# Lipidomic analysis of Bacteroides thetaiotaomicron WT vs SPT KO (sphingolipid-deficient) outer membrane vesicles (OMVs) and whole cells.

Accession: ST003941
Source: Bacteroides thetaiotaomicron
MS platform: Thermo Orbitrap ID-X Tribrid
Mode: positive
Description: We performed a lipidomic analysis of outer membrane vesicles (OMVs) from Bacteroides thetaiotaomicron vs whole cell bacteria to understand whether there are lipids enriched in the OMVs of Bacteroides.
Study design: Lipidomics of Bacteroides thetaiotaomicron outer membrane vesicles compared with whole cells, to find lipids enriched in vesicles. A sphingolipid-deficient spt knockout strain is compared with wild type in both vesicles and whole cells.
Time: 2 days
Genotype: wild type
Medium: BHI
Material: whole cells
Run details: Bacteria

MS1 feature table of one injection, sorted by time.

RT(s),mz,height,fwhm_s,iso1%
212,259.190,5.3e4,2,-
213,334.201,1.6e5,2,16
213,544.369,5.5e4,4,-
213,427.267,3.7e5,4,-
213,255.159,5.7e4,3,-
213,242.144,5.6e4,4,-
213,242.211,5.4e4,3,-
213,211.169,3.2e5,2,12
213,425.311,2.2e5,4,16
213,872.973,1.4e5,2,91
213,298.178,1.4e5,3,14
213,880.955,1.1e5,2,63
213,869.965,1.1e5,2,103
213,883.963,6.3e4,1,66
213,229.180,6.2e4,3,-
213,385.218,5.9e4,3,-
214,404.337,1.7e5,2,26
214,588.396,7.9e4,2,-
214,632.422,6.4e4,2,-
214,312.290,1.0e5,2,-
214,428.270,9.0e4,4,-
214,441.189,7.2e4,2,-
214,487.288,5.6e4,3,-
215,330.300,3.3e5,3,21
215,729.294,2.5e5,2,34
215,765.366,8.1e4,2,52
215,652.318,2.4e5,2,32
215,602.411,1.5e5,3,40
215,646.438,1.3e5,3,33
215,252.193,1.2e5,2,-
215,580.297,6.4e4,2,-
215,230.211,5.7e4,2,-
216,451.230,2.6e5,2,22
216,309.167,2.2e5,3,15
216,287.185,1.8e5,3,16
216,294.204,1.7e5,2,-
216,374.327,1.3e5,2,19
216,429.248,1.2e5,2,29
216,690.464,7.0e4,3,48
216,342.300,6.8e4,3,-
